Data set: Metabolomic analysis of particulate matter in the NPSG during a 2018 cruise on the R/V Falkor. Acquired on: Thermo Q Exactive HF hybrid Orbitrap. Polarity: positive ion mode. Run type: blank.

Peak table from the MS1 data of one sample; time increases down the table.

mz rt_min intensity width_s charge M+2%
408.259 5.37 4.6e4 14 - -
343.174 5.37 4.6e4 18 - -
142.086 5.37 4.5e4 4 - -
137.071 5.37 4.5e4 11 - -
226.144 5.37 3.5e4 6 - -
300.191 5.37 3.5e4 13 - -
137.046 5.39 9.6e4 24 - -
394.207 5.42 5.0e4 59 - -
137.107 5.42 4.0e4 18 - -
126.091 5.44 4.9e4 18 - -
221.153 5.44 4.7e4 16 - -
281.138 5.44 4.1e4 36 - -
378.248 5.44 4.0e4 13 - -
237.185 5.44 3.9e4 12 - -
198.149 5.45 5.0e4 113 - -
189.113 5.45 4.4e4 25 - -
138.103 5.45 4.4e4 10 - -
174.136 5.47 1.3e5 26 - -
243.159 5.47 4.8e4 34 - -
300.181 5.47 4.3e4 11 - -
100.040 5.47 4.2e4 12 - -
155.982 5.47 3.9e4 14 - -
452.249 5.47 3.9e4 6 - -
360.238 5.50 4.7e4 76 - -
265.143 5.50 4.5e4 39 - -
226.144 5.50 3.9e4 6 - -
309.170 5.50 3.9e4 17 - -
90.092 5.51 2.9e5 21 - -
111.039 5.51 4.5e4 10 - -
286.165 5.51 4.4e4 28 - -
281.174 5.53 4.0e4 5 - -
101.026 5.54 4.5e4 29 - -
125.090 5.54 4.3e4 28 - -
290.269 5.54 3.8e4 11 - -
316.212 5.56 4.4e4 22 - -
164.082 5.56 3.6e4 8 - -
313.996 5.57 4.6e4 23 - -
155.154 5.59 5.1e4 17 - -
136.022 5.59 4.5e4 24 - -
141.054 5.60 5.9e4 9 - -
279.158 5.60 5.0e4 31 - -
240.123 5.60 4.7e4 14 - -
101.079 5.60 4.7e4 49 - -
192.138 5.60 3.9e4 6 - -
248.149 5.62 2.4e5 497 - -
278.211 5.62 6.8e4 374 - -
392.287 5.62 4.6e4 10 - -
182.118 5.62 4.3e4 5 - -
378.249 5.62 4.2e4 17 - -
150.103 5.62 3.9e4 6 - -
158.081 5.62 3.6e4 6 - -
126.103 5.63 6.9e4 28 - -
184.097 5.63 5.6e4 80 - -
295.190 5.63 5.2e4 43 - -
227.212 5.63 4.6e4 32 - -
269.011 5.63 4.1e4 8 - -
138.099 5.67 5.5e4 6 - -
404.228 5.67 4.3e4 9 - -
399.394 5.68 5.1e4 17 - -
273.170 5.68 4.8e4 20 - -
235.132 5.68 4.4e4 21 - -
226.144 5.68 4.0e4 4 - -
346.186 5.70 4.9e4 53 - -
153.102 5.71 5.0e4 11 - -
221.153 5.71 5.0e4 23 - -
90.055 5.71 4.4e4 17 - -
311.020 5.71 4.4e4 10 - -
214.107 5.71 4.3e4 11 - -
408.259 5.71 4.2e4 12 - -
295.153 5.71 3.5e4 9 - -
147.080 5.73 6.1e4 172 - -
138.103 5.74 4.8e4 16 - -
144.102 5.76 1.2e5 24 - -
438.270 5.76 4.8e4 38 - -
281.138 5.76 4.6e4 25 - -
230.175 5.76 4.1e4 6 - -
297.132 5.76 3.9e4 5 - -
434.238 5.77 5.7e4 49 - -
316.212 5.77 4.4e4 6 - -
275.091 5.77 4.3e4 6 - -
220.154 5.77 4.3e4 21 - -
323.187 5.77 4.0e4 14 - -
205.122 5.79 4.6e4 11 - -
110.105 5.79 4.4e4 52 - -
381.230 5.79 4.2e4 12 - -
137.107 5.79 3.9e4 18 - -
105.954 5.79 3.6e4 5 - -
295.190 5.80 5.1e4 13 - -
330.191 5.80 4.3e4 7 - -
182.118 5.80 4.2e4 15 - -
157.122 5.80 4.1e4 28 - -
390.248 5.82 5.2e4 73 - -
406.207 5.82 4.1e4 6 - -
277.199 5.86 7.4e4 451 - -
235.132 5.86 5.9e4 6 - -
83.086 5.86 5.1e4 36 - -
71.050 5.86 5.1e4 54 - -
267.122 5.86 4.9e4 53 - -
136.022 5.86 4.8e4 13 - -
259.154 5.86 4.8e4 48 - -
329.196 5.86 4.8e4 38 - -
105.045 5.88 4.8e4 17 - -
125.090 5.88 4.3e4 10 - -
343.175 5.88 3.9e4 17 - -
285.170 5.90 1.1e5 398 - -
126.091 5.90 5.3e4 18 - -
100.040 5.90 3.6e4 5 - -
274.129 5.90 3.5e4 7 - -
175.112 5.91 6.9e4 466 - -
151.098 5.91 5.6e4 121 - -
114.066 5.91 4.6e4 7 - -
76.076 5.93 3.0e5 20 - -
404.227 5.93 4.9e4 16 - -
214.144 5.94 4.7e4 74 - -
352.233 5.96 5.3e4 16 - -
184.097 5.96 5.3e4 5 - -
450.270 5.97 5.6e4 48 - -
313.143 5.97 5.5e4 140 - -
99.025 5.99 7.6e4 16 - -
338.181 5.99 5.3e4 89 - -
214.107 5.99 4.5e4 14 - -
116.118 5.99 4.3e4 27 - -
316.212 5.99 4.1e4 12 - -
206.046 6.00 1.2e5 16 - -
228.131 6.00 6.7e4 316 - -
335.189 6.00 5.3e4 82 - -
317.159 6.00 5.1e4 115 - -
300.191 6.00 4.1e4 6 - -
104.107 6.02 1.9e5 16 - -
88.113 6.02 1.2e5 81 - -
191.107 6.02 7.0e4 131 - -
226.144 6.02 4.9e4 22 - -
240.123 6.02 4.1e4 7 - -
245.116 6.03 1.1e5 18 - -
157.097 6.03 6.8e4 20 - -
85.029 6.03 5.2e4 17 - -
366.373 6.03 5.0e4 8 - -
193.133 6.03 4.5e4 26 - -
112.051 6.05 2.5e5 21 - -
315.180 6.05 7.6e4 462 - -
218.102 6.05 5.8e4 180 - -
163.098 6.05 5.6e4 166 - -
100.040 6.05 5.0e4 16 - -
199.180 6.05 4.6e4 31 - -
233.089 6.06 2.9e5 12 - -
367.029 6.06 8.4e4 16 - -
354.212 6.06 5.9e4 95 - -
107.049 6.06 5.3e4 34 - -
139.030 6.08 9.2e4 16 - -
273.169 6.08 4.5e4 5 - -
187.144 6.09 5.7e4 390 - -
110.105 6.09 4.8e4 14 - -
106.065 6.09 4.3e4 28 - -
113.108 6.11 1.2e5 55 - -
172.133 6.11 4.9e4 113 - -
244.191 6.12 5.8e4 120 - -
225.123 6.12 4.9e4 25 - -
362.181 6.12 4.6e4 29 - -
226.107 6.14 6.1e4 260 - -
188.092 6.14 4.9e4 33 - -
101.079 6.14 4.7e4 35 - -
73.077 6.14 3.7e4 8 - -
184.097 6.15 5.2e4 77 - -
376.196 6.17 5.4e4 258 - -
378.248 6.18 5.8e4 21 - -
227.212 6.18 5.0e4 7 - -
126.103 6.18 4.6e4 5 - -
70.066 6.20 9.2e4 33 - -
72.081 6.21 2.5e5 16 - -
125.090 6.21 4.6e4 18 - -
197.081 6.21 4.2e4 8 - -
418.243 6.23 5.4e4 27 - -
164.082 6.23 4.4e4 9 - -
404.264 6.23 4.1e4 7 - -
343.174 6.23 3.9e4 17 - -
119.992 6.24 9.1e4 19 - -
196.133 6.24 5.3e4 19 - -
96.045 6.24 4.6e4 24 - -
281.138 6.24 4.4e4 12 - -
153.066 6.24 4.3e4 6 - -
110.072 6.26 2.2e5 235 - -
86.097 6.26 1.7e5 21 - -
165.988 6.26 6.7e4 15 - -
304.212 6.26 5.3e4 70 - -
292.139 6.27 7.5e4 447 - -
337.205 6.27 5.7e4 37 - -
281.174 6.27 5.0e4 6 - -
381.230 6.27 4.7e4 9 - -
126.091 6.27 4.6e4 7 - -
123.055 6.27 4.5e4 6 - -
192.138 6.27 4.1e4 15 - -
166.098 6.29 1.1e5 337 - -
102.128 6.29 5.2e4 28 - -
392.287 6.29 4.6e4 20 - -
110.105 6.29 4.4e4 8 - -
137.107 6.31 4.9e4 9 - -
140.079 6.31 4.4e4 8 - -
408.259 6.32 4.8e4 21 - -
159.117 6.34 5.3e4 17 - -
100.937 6.37 5.2e4 8 - -
220.154 6.37 5.0e4 10 - -
164.082 6.37 4.9e4 11 - -
299.185 6.37 3.9e4 6 - -
127.075 6.38 2.8e5 114 - -
141.054 6.38 7.0e4 9 - -
177.055 6.38 6.1e4 103 - -
136.022 6.38 5.9e4 34 - -
259.154 6.38 5.3e4 15 - -
244.118 6.38 5.3e4 141 - -
148.087 6.38 5.2e4 56 - -
138.099 6.38 5.1e4 64 - -
279.159 6.38 5.1e4 16 - -
228.159 6.38 5.0e4 51 - -
313.143 6.38 4.3e4 8 - -
271.190 6.38 4.2e4 22 - -
394.207 6.38 4.2e4 17 - -
225.207 6.40 1.2e5 112 - -
287.149 6.40 7.6e4 461 - -
227.091 6.40 6.4e4 214 - -
149.060 6.40 6.4e4 291 - -
272.149 6.40 6.0e4 181 - -
158.081 6.40 5.7e4 13 - -
136.076 6.40 5.6e4 58 - -
108.081 6.40 5.4e4 112 - -
214.107 6.40 4.4e4 11 - -
119.069 6.41 7.6e4 416 - -
114.055 6.41 6.0e4 191 - -
183.113 6.41 5.8e4 10 - -
450.270 6.41 5.3e4 19 - -
189.113 6.41 4.9e4 39 - -
335.189 6.41 4.9e4 48 - -
161.132 6.41 4.7e4 14 - -
434.275 6.41 4.7e4 11 - -
197.081 6.41 4.4e4 25 - -
227.212 6.41 3.9e4 8 - -
64.016 6.41 3.7e4 8 - -
244.154 6.43 9.6e4 463 - -
340.196 6.43 5.4e4 26 - -
124.004 6.43 4.7e4 11 - -
93.041 6.44 9.7e4 498 - -
224.128 6.44 6.6e4 506 - -
237.112 6.44 5.4e4 73 - -
352.233 6.44 4.8e4 43 - -
226.144 6.44 4.6e4 15 - -
422.275 6.44 4.4e4 12 - -
290.269 6.44 4.3e4 21 - -
95.024 6.46 1.3e5 548 - -
343.175 6.46 4.2e4 10 - -
378.248 6.46 3.8e4 5 - -
295.190 6.47 5.6e4 49 - -
192.102 6.47 5.5e4 17 - -
138.103 6.47 5.3e4 13 - -
299.185 6.47 5.2e4 4 - -
390.248 6.47 4.3e4 12 - -
172.181 6.49 6.1e4 30 - -
286.165 6.49 5.2e4 14 - -
340.348 6.49 5.2e4 41 - -
136.087 6.49 5.2e4 47 - -
172.133 6.49 5.1e4 70 - -
140.107 6.49 5.0e4 36 - -
123.103 6.50 2.1e5 18 - -
171.065 6.50 1.7e5 299 - -
141.066 6.50 9.6e4 20 - -
85.077 6.50 6.9e4 9 - -
216.123 6.50 6.4e4 179 - -
126.078 6.50 5.8e4 150 - -
214.144 6.50 5.3e4 36 - -
234.077 6.50 5.0e4 27 - -
281.138 6.50 4.2e4 5 - -
145.086 6.52 4.2e4 13 - -
83.086 6.53 5.4e4 28 - -
434.239 6.55 5.0e4 19 - -
126.105 6.56 9.3e4 16 - -
62.073 6.56 6.2e4 17 - -
133.072 6.58 7.0e4 13 - -
142.086 6.58 5.2e4 92 - -
273.170 6.58 4.8e4 7 - -
262.129 6.59 3.9e4 12 - -
232.191 6.61 4.5e4 10 - -
176.092 6.61 4.2e4 9 - -
329.158 6.61 3.9e4 6 - -
163.098 6.62 4.4e4 12 - -
119.086 6.64 1.6e5 140 - -
193.134 6.64 5.5e4 27 - -
138.066 6.64 5.1e4 16 - -
317.159 6.64 5.1e4 22 - -
161.132 6.64 4.6e4 19 - -
183.113 6.64 4.1e4 34 - -
125.090 6.64 4.0e4 8 - -
214.107 6.66 6.1e4 30 - -
221.023 6.66 5.8e4 9 - -
299.185 6.66 5.5e4 13 - -
96.045 6.66 4.9e4 39 - -
192.138 6.66 4.6e4 58 - -
196.133 6.66 4.4e4 34 - -
234.077 6.66 4.2e4 6 - -
85.029 6.66 4.2e4 12 - -
308.207 6.66 4.1e4 14 - -
100.040 6.69 5.1e4 31 - -
167.143 6.69 4.6e4 12 - -
346.186 6.72 4.8e4 17 - -
226.144 6.72 4.1e4 8 - -
87.094 6.73 2.4e5 17 - -
191.107 6.73 5.9e4 72 - -
143.107 6.73 4.9e4 68 - -
105.954 6.73 4.8e4 8 - -
264.180 6.73 4.4e4 19 - -
438.270 6.73 4.0e4 8 - -
127.062 6.73 3.8e4 17 - -
94.546 6.75 2.0e5 116 - -
274.129 6.75 4.5e4 18 - -
198.149 6.75 4.2e4 14 - -
237.112 6.75 3.9e4 12 - -
221.154 6.76 4.1e4 7 - -
110.105 6.78 4.0e4 8 - -
165.063 6.78 3.7e4 25 - -
360.238 6.78 3.4e4 6 - -
145.086 6.79 4.8e4 16 - -
71.050 6.79 4.6e4 25 - -
122.105 6.81 4.0e4 16 - -
105.045 6.82 4.7e4 13 - -
259.154 6.82 4.2e4 10 - -
132.066 6.82 3.8e4 20 - -
94.546 6.84 2.4e5 10 - -
225.123 6.85 4.6e4 44 - -
138.136 6.87 8.0e4 19 - -
396.223 6.87 4.6e4 15 - -
289.164 6.87 4.4e4 13 - -
88.040 6.87 4.4e4 9 - -
392.287 6.87 4.0e4 11 - -
214.144 6.89 3.9e4 18 - -
404.228 6.89 3.8e4 17 - -
308.207 6.92 4.3e4 6 - -
126.066 6.93 2.5e5 281 - -
93.138 6.93 9.2e4 20 - -
237.112 6.93 4.2e4 7 - -
299.185 6.93 4.1e4 16 - -
271.190 6.93 3.5e4 8 - -
94.546 6.95 2.2e5 12 - -
111.039 6.95 5.6e4 12 - -
243.159 6.95 3.9e4 15 - -
73.077 6.96 4.9e4 11 - -
100.040 6.98 5.4e4 12 - -
192.102 6.98 4.3e4 20 - -
126.091 6.98 4.0e4 8 - -
232.191 7.01 4.8e4 12 - -
199.064 7.02 1.6e5 16 - -
84.045 7.02 6.6e4 253 - -
154.123 7.02 4.6e4 14 - -
418.243 7.02 4.3e4 6 - -
200.092 7.02 4.3e4 9 - -
138.066 7.02 3.8e4 12 - -
140.107 7.04 3.9e4 17 - -
107.072 7.07 7.1e4 18 - -
142.086 7.07 3.9e4 10 - -
136.051 7.08 2.9e5 19 - -
273.170 7.08 4.4e4 15 - -
240.123 7.08 4.3e4 9 - -
313.143 7.08 4.0e4 13 - -
137.107 7.08 4.0e4 15 - -
129.055 7.08 3.4e4 5 - -
130.050 7.10 1.1e5 34 - -
346.186 7.10 4.4e4 16 - -
340.348 7.10 4.4e4 14 - -
289.164 7.10 3.9e4 4 - -
199.181 7.10 3.8e4 6 - -
176.092 7.11 4.1e4 17 - -
237.112 7.11 3.7e4 11 - -
163.098 7.13 4.6e4 31 - -
94.546 7.14 2.3e5 13 - -
161.132 7.14 4.3e4 4 - -
357.191 7.16 5.4e4 10 - -
136.076 7.16 4.4e4 18 - -
71.050 7.16 3.9e4 11 - -
208.116 7.18 7.5e4 16 - -
178.123 7.18 7.5e4 46 - -
96.056 7.18 5.1e4 23 - -
223.986 7.18 4.6e4 6 - -
214.107 7.18 4.2e4 17 - -
198.149 7.18 4.1e4 14 - -
392.288 7.18 3.9e4 5 - -
183.113 7.18 3.9e4 6 - -
337.205 7.18 3.9e4 9 - -
114.066 7.19 4.1e4 26 - -
127.050 7.19 4.0e4 14 - -
295.190 7.19 3.9e4 11 - -
404.228 7.19 3.3e4 6 - -
191.089 7.22 7.1e4 16 - -
396.037 7.22 5.3e4 71 - -
105.045 7.22 4.3e4 16 - -
197.081 7.22 3.4e4 7 - -
158.081 7.24 5.0e4 60 - -
169.127 7.24 4.8e4 14 - -
134.118 7.25 3.6e4 5 - -
102.128 7.27 4.4e4 39 - -
83.536 7.27 4.0e4 10 - -
94.546 7.28 2.5e5 17 - -
183.160 7.28 4.1e4 7 - -
271.190 7.28 4.1e4 12 - -
335.189 7.28 3.9e4 11 - -
